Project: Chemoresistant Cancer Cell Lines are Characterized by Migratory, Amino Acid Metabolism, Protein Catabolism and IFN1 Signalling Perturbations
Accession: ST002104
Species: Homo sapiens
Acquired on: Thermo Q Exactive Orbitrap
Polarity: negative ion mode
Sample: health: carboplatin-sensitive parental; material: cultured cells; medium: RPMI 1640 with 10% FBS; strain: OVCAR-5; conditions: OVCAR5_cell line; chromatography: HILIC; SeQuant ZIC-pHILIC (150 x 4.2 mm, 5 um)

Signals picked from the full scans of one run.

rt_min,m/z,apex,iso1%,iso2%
4.60,301.7671,1.5e6,-,-
4.60,494.5911,1.3e6,-,-
4.60,201.1861,1.0e6,-,-
4.60,174.0590,6.8e5,-,-
4.60,464.3011,6.3e5,-,-
4.60,299.7960,5.0e5,-,-
4.62,370.7824,2.4e6,-,-
4.62,461.7130,1.4e6,-,-
4.62,374.7788,1.2e6,-,-
4.62,301.8139,1.1e6,-,-
4.62,463.7112,1.0e6,-,-
4.62,299.8158,1.0e6,-,-
4.62,317.8838,1.0e6,-,-
4.62,285.8465,9.8e5,-,-
4.62,189.1129,8.3e5,-,-
4.62,390.7467,8.1e5,-,-
4.62,315.8866,6.6e5,-,-
4.62,587.2003,6.4e5,-,-
4.62,336.1016,5.7e5,-,-
4.62,178.0869,4.7e5,-,-
4.62,210.8627,4.0e5,-,-
4.63,323.1064,1.7e6,-,-
4.63,145.0867,1.1e6,-,-
4.63,157.0867,7.7e5,-,-
4.63,300.0067,6.5e5,-,-
4.63,459.7155,6.1e5,-,-
4.63,182.0454,6.0e5,-,-
4.63,128.0840,5.5e5,-,-
4.63,229.1339,5.2e5,-,-
4.63,201.0771,4.7e5,-,-
4.63,585.2026,4.3e5,-,-
4.63,101.0605,3.8e5,-,-
4.65,127.0398,2.3e6,-,-
4.65,454.1102,1.4e6,-,-
4.65,241.1189,1.2e6,-,-
4.65,376.1326,1.2e6,-,-
4.65,513.1533,1.1e6,-,-
4.65,171.0659,9.7e5,-,-
4.65,201.1171,7.2e5,-,-
4.65,211.0581,6.9e5,-,-
4.65,516.0290,6.5e5,-,-
4.65,227.5503,4.6e5,-,-
4.65,158.0819,3.5e5,-,-
4.65,832.6050,2.9e5,-,-
4.66,172.9909,1.8e6,-,-
4.66,254.6974,1.7e6,-,-
4.66,288.1561,7.2e5,-,-
4.66,257.5126,5.1e5,-,-
4.66,344.0348,4.8e5,-,-
4.66,501.6625,2.4e5,-,-
4.68,514.6720,4.5e5,-,-
4.69,579.9505,7.9e5,-,-
4.69,173.0452,3.5e5,-,-
4.71,139.0067,3.4e5,-,-
4.72,119.9072,2.6e5,-,-
4.74,578.9458,4.2e5,-,-
4.74,576.9459,4.2e5,-,-
4.74,143.0346,4.0e5,-,-
4.75,122.8980,7.8e5,-,-
4.75,169.0980,5.8e5,-,-
4.77,201.1802,4.7e5,-,-
4.78,515.0241,3.3e5,-,-
4.78,163.8817,2.8e5,-,-
4.78,381.2026,2.3e5,-,-
4.80,479.1956,6.6e5,36,-
4.81,188.0923,2.4e5,-,-
4.83,190.0541,5.8e5,-,-
4.86,238.7560,3.2e5,-,-
4.86,224.8016,2.6e5,-,-
4.86,124.9050,2.3e5,-,-
4.90,96.9695,6.0e5,-,-
4.92,216.7950,1.8e6,-,-
4.92,299.0472,4.4e5,-,-
4.92,301.0453,3.6e5,-,-
4.92,261.7798,2.9e5,-,-
4.96,89.0242,1.9e6,-,-
4.96,435.1380,8.1e5,24,-
4.96,203.8140,4.6e5,-,-
4.96,625.3263,4.3e5,-,-
4.96,613.3879,4.2e5,55,-
4.98,201.1189,4.9e5,-,-
4.98,330.6620,3.1e5,-,-
4.98,351.1016,2.9e5,-,-
4.98,307.7255,2.5e5,-,-
4.98,170.9964,2.4e5,-,-
4.99,323.6936,3.7e5,-,-
4.99,373.2236,2.6e5,-,-
4.99,123.8967,2.6e5,-,-
4.99,465.1798,2.6e5,-,-
5.01,118.8971,2.1e6,-,-
5.01,185.6070,5.6e5,-,-
5.02,98.9666,2.6e5,-,-
5.04,100.9853,6.3e5,-,-
5.04,263.0706,3.6e5,-,-
5.05,201.1816,3.1e5,-,-
5.05,203.8081,2.3e5,-,-
5.07,205.8518,6.0e5,-,-
5.07,203.8536,4.7e5,-,-
5.07,258.7981,2.6e5,-,-
5.10,305.7279,5.3e5,-,-
5.12,98.9335,2.1e6,-,-
5.12,433.1393,1.5e6,20,-
5.12,350.1174,7.8e5,-,-
5.12,279.0801,5.8e5,-,-
5.12,205.8116,5.7e5,-,-
5.12,242.1862,4.6e5,-,-
5.12,280.7950,3.6e5,-,-
5.13,115.0761,7.1e5,-,-
5.13,236.0925,5.8e5,-,-
5.13,325.6911,2.4e5,-,-
5.15,202.1081,2.4e6,8,-
5.15,207.0117,4.6e5,-,-
5.15,300.0062,3.3e5,-,-
5.16,159.0659,2.3e6,10,-
5.16,217.1441,1.4e6,-,-
5.16,127.0398,8.6e5,-,-
5.16,182.0456,5.4e5,-,-
5.16,321.6959,4.4e5,-,-
5.16,294.7298,3.6e5,-,-
5.16,473.6316,3.0e5,-,-
5.18,185.1053,2.1e6,-,-
5.18,283.8481,1.9e6,-,-
5.18,372.7805,1.9e6,-,-
5.18,370.7821,1.5e6,-,-
5.18,303.7300,6.0e5,-,-
5.18,203.8688,5.4e5,-,-
5.18,285.8464,5.1e5,-,-
5.18,463.7117,3.5e5,-,-
5.18,171.0658,3.1e5,-,-
5.19,281.8501,2.1e6,-,-
5.19,174.9856,1.2e6,-,-
5.19,374.7789,8.3e5,-,-
5.19,293.7702,7.5e5,-,-
5.19,461.7133,5.4e5,-,-
5.19,289.9647,5.3e5,-,-
5.19,227.1673,4.2e5,-,-
5.19,241.1191,3.7e5,-,-
5.19,145.0866,2.5e5,-,-
5.19,165.0554,2.4e5,-,-
5.21,158.0819,4.5e5,-,-
5.21,292.7327,2.6e5,-,-
5.22,205.8161,4.3e5,-,-
5.22,203.8185,3.4e5,-,-
5.22,178.0869,3.0e5,-,-
5.24,113.9887,7.8e5,-,-
5.24,205.7997,4.9e5,-,-
5.24,291.9625,4.8e5,-,-
5.24,454.1108,4.6e5,-,-
5.24,203.8025,3.8e5,-,-
5.24,167.0575,3.0e5,-,-
5.24,294.7099,2.9e5,-,-
5.24,112.9723,2.8e5,-,-
5.25,226.5516,1.1e6,31,-
5.25,193.0696,6.0e5,-,-
5.25,577.9530,4.7e5,-,-
5.25,199.0067,3.3e5,-,-
5.25,516.0296,3.1e5,-,-
5.25,576.9453,2.6e5,-,-
5.27,131.0711,3.6e5,-,-
5.28,190.0540,1.5e6,-,-
5.28,287.9525,2.6e5,-,-
5.28,188.0924,2.6e5,-,-
5.30,578.9462,3.0e5,-,-
5.30,168.0497,2.4e5,-,-
5.33,334.6569,2.7e5,-,-
5.34,130.0870,1.2e6,-,-
5.36,206.8361,9.7e5,-,-
5.36,208.8332,4.3e5,-,-
5.36,205.8057,2.8e5,-,-
5.36,396.6577,2.3e5,-,-
5.37,89.0242,1.8e6,7,-
5.37,196.8316,6.5e5,-,-
5.37,150.0015,2.7e5,-,-
5.37,228.2043,2.7e5,-,-
5.40,301.7321,3.8e5,-,-
5.40,257.7847,3.4e5,-,-
5.43,205.8479,4.1e5,-,-
5.43,146.0537,2.4e5,-,-
5.45,295.7680,1.3e6,-,-
5.45,161.8842,1.1e6,-,-
5.45,144.9751,4.5e5,-,-
5.56,392.6630,3.1e5,-,-
5.59,205.7996,3.6e5,-,-
5.59,203.8023,3.0e5,-,-
5.59,384.7985,2.4e5,-,-
5.62,159.8865,1.6e6,-,-
5.63,389.6907,1.4e6,-,-
5.63,194.8338,5.9e5,-,-
5.63,394.6603,3.2e5,-,-
5.65,386.6977,7.3e5,-,-
5.65,205.8577,2.4e5,-,-
5.66,295.8654,7.1e5,-,-
5.71,178.0506,1.1e6,-,-
5.71,116.0714,3.8e5,-,-
5.72,382.7012,4.1e5,-,-
5.72,188.9859,2.7e5,-,-
5.74,172.0613,7.7e5,-,-
5.74,297.8635,7.3e5,-,-
5.74,101.0605,4.7e5,-,-
5.75,386.7967,4.2e5,-,-
